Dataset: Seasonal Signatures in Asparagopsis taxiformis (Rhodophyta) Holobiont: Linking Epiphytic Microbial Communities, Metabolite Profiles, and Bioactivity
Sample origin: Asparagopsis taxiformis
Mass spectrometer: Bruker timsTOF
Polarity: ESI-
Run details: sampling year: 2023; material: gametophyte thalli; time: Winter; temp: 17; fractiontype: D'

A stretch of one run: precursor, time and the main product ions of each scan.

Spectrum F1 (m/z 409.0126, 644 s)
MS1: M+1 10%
strong (>30%): 389.2547 390.2596 407.2691

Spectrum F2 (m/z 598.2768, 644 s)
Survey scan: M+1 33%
strong (>30%): 533.3547 534.3517
medium (5-30%): 282.9821 535.3555 562.4804 578.2640

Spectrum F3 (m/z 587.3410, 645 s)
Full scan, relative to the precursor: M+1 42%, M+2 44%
strong (>30%): 533.3533
medium (5-30%): 112.9853 255.2330

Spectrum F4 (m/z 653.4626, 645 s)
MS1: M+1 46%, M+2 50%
strong (>30%): 118.9924 162.9828 312.2906
medium (5-30%): 112.9860 174.0780 235.7690 253.2155 313.2963 499.3480 534.3032 568.2508

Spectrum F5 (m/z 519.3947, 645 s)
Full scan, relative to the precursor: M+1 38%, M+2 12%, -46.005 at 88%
strong (>30%): 473.3871 474.3902
medium (5-30%): 459.3254 460.3304 473.3512 473.4235

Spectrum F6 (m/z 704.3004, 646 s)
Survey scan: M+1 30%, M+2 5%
strong (>30%): 312.2925 642.5761 643.5751
medium (5-30%): 126.9053 161.0464 199.1710 255.2341 313.3011 641.5760 644.5686 644.6114 645.5688 645.5894 657.5679

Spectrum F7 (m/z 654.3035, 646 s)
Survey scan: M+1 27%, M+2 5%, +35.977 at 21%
strong (>30%): 118.9927 162.9831 312.2899
medium (5-30%): 112.9852 195.0246 313.2945
weak (<5%): 535.3120

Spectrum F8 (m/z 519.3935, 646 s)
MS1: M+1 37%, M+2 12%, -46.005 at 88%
strong (>30%): 473.3850 474.3883
medium (5-30%): 220.0871 417.3324 459.3275 460.3174 475.3901 485.2136

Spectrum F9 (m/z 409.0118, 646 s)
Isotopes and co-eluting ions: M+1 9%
strong (>30%): 389.2559 390.2614 407.2632

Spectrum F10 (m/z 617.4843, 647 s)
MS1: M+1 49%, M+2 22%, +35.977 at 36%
strong (>30%): 363.1838 531.3716 532.3723 601.4528 602.4564 617.4835
medium (5-30%): 126.9042 183.1753 364.1845 533.3770 570.5140 571.5079 603.4443 603.4632

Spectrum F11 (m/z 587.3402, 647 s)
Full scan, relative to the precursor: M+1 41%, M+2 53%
strong (>30%): 255.2337 443.3445 533.3521 534.3574 535.3589

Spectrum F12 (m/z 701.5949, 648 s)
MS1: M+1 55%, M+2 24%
strong (>30%): 641.5734 642.5778
medium (5-30%): 227.2007 312.2917 643.5771
weak (<5%): 255.2319

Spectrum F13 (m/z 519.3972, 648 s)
strong (>30%): 473.3861 474.3869
medium (5-30%): 459.3254 475.3882

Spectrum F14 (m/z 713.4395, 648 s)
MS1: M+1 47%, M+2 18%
strong (>30%): 713.4401
medium (5-30%): 126.9050 162.9824 649.3954

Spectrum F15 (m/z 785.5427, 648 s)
strong (>30%): 253.2181
medium (5-30%): 126.9058 254.2205 489.3104 490.3098 725.5181
weak (<5%): 227.2017 235.0837 428.9766 531.3740 769.6365

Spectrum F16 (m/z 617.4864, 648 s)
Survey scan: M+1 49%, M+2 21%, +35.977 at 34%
strong (>30%): 363.1853 531.3725 601.4536 617.4827
medium (5-30%): 126.9063 364.1865 365.1801 532.3750 533.3608 570.5048 602.4572 603.4594

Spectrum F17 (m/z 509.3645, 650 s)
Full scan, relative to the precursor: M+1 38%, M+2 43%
strong (>30%): 433.2622

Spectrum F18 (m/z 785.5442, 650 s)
strong (>30%): 253.2176
medium (5-30%): 126.9059 254.2221 281.2496 489.3074 531.3719 725.5195
weak (<5%): 227.2005 490.3125 726.5312

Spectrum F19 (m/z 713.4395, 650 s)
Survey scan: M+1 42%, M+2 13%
strong (>30%): 713.4414
medium (5-30%): 126.9051

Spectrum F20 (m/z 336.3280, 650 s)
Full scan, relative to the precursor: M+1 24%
strong (>30%): 336.3291

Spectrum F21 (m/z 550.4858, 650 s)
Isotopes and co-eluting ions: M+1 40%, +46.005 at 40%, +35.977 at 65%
strong (>30%): 533.3525 534.3496
medium (5-30%): 531.3738

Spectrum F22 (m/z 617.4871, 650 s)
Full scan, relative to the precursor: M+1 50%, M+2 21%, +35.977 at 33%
strong (>30%): 363.1862 531.3746 532.3713 601.4524 602.4545 617.4814
medium (5-30%): 364.1910 365.1903 570.5089 601.9402 603.4482

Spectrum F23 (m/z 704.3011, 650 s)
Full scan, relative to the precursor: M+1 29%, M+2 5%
strong (>30%): 312.2921 642.5787 643.5749
medium (5-30%): 126.9070 255.2240 313.2946 314.3047 578.2679 641.5729 644.5637 644.5813

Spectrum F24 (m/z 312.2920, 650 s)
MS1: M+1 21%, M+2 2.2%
strong (>30%): 264.2716 312.2939
medium (5-30%): 183.1565 221.0667 265.2725 274.8859

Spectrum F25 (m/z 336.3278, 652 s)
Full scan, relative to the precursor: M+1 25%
strong (>30%): 336.3273
weak (<5%): 334.7255

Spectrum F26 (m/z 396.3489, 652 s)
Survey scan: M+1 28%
strong (>30%): 336.3304

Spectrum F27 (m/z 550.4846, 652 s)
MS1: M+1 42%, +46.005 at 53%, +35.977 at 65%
strong (>30%): 533.3528
medium (5-30%): 534.3530 550.4822

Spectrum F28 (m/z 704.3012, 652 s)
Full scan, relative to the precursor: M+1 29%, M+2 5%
strong (>30%): 312.2903 642.5759 643.5745
medium (5-30%): 313.2941 641.5604 641.5779 644.0892 644.5773

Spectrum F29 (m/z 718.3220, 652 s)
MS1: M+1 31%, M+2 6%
strong (>30%): 312.2914
medium (5-30%): 313.2942

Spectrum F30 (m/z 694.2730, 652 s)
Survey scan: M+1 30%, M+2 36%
strong (>30%): 142.0199 364.1863

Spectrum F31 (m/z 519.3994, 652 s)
strong (>30%): 473.3874 474.3897
medium (5-30%): 126.9062 457.3506 474.3691 475.3855

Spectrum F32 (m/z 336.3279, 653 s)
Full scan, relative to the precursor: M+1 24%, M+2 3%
strong (>30%): 336.3269
weak (<5%): 336.2972

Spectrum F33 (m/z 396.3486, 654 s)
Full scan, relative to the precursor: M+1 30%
strong (>30%): 336.3306

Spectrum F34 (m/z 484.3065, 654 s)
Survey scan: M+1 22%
strong (>30%): 484.2105

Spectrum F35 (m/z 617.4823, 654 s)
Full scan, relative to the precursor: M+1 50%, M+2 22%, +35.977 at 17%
strong (>30%): 363.1850 531.3735 532.3815 601.4496 602.4554 617.4852
medium (5-30%): 364.1866 365.1751 570.5098 571.5102

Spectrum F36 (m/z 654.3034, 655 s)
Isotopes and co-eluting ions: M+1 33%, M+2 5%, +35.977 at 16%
strong (>30%): 312.2919 484.3084
medium (5-30%): 145.0291 171.0079 189.0192 313.2950 485.3064
weak (<5%): 115.0169 556.2838

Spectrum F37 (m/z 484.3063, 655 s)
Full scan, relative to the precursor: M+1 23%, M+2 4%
strong (>30%): 408.4267

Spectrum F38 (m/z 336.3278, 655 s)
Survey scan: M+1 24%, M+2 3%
strong (>30%): 336.3289

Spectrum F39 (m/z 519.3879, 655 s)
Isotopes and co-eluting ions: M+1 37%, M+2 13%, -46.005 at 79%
strong (>30%): 473.3861 474.3870
medium (5-30%): 475.3860
weak (<5%): 219.0876

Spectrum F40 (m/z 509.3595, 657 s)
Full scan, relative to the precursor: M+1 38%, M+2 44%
strong (>30%): 509.2684

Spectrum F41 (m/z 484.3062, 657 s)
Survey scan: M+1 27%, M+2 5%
strong (>30%): 408.4332

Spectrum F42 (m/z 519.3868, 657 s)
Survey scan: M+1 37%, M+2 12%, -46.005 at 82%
strong (>30%): 473.3857 474.3860
medium (5-30%): 191.0019 474.4052 475.3695 475.3914

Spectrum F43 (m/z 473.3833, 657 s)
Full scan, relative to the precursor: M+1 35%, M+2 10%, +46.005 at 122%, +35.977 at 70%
strong (>30%): 473.3853
medium (5-30%): 219.0898 457.3539
weak (<5%): 293.9069 387.2736 388.2813 458.3552

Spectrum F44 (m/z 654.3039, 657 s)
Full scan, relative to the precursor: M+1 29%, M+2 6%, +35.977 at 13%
strong (>30%): 312.2909 484.3061
medium (5-30%): 115.0169 118.9955 145.0312 189.0170 190.0225 313.2943
weak (<5%): 311.2138 485.3096 486.3132 593.3217

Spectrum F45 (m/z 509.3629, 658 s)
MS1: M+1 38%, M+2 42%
strong (>30%): 509.2673

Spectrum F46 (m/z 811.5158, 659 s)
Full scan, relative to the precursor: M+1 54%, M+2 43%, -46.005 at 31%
strong (>30%): 126.9052 811.5176
medium (5-30%): 168.0338 169.0513 728.3948 752.5532

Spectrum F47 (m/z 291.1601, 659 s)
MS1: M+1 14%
strong (>30%): 193.1566

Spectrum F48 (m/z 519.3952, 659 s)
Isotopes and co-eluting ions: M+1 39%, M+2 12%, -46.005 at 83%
strong (>30%): 473.3858 474.3866
medium (5-30%): 475.3892

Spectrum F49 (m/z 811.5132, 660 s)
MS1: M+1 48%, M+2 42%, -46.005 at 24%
strong (>30%): 126.9057 811.5172
medium (5-30%): 255.2388 277.2158 330.2928

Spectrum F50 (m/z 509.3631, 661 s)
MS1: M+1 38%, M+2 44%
strong (>30%): 509.2663

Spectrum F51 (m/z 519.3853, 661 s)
strong (>30%): 473.3880 474.3858
medium (5-30%): 219.0856 475.3913
weak (<5%): 473.3576

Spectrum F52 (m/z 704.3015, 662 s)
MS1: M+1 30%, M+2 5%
strong (>30%): 312.2917 642.5768 643.5776
medium (5-30%): 126.9054 313.2965 599.2853 641.5746 644.5752 702.5349

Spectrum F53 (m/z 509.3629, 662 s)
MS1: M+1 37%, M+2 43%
strong (>30%): 174.8371 433.2675

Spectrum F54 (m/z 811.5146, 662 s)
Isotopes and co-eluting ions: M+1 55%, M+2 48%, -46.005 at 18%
strong (>30%): 126.9060 811.5136
medium (5-30%): 337.2949 425.7526

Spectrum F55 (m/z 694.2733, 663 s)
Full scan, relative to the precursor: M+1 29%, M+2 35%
strong (>30%): 247.1677

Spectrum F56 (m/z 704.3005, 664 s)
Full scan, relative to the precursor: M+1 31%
strong (>30%): 312.2923 642.5756
medium (5-30%): 126.9047 282.9812 313.2985 641.5778 643.5785 644.5596 644.5792 645.5735

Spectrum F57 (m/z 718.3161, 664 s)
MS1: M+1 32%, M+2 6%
strong (>30%): 312.2917
medium (5-30%): 313.2944

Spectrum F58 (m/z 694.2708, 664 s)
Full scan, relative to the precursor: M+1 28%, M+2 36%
strong (>30%): 126.9041 255.2284 391.2259 678.4510

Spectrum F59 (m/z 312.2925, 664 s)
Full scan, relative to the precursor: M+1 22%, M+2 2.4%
strong (>30%): 312.2948
medium (5-30%): 221.0693 264.2701 267.2832

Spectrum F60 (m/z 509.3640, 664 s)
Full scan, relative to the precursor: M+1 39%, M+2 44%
strong (>30%): 509.2596
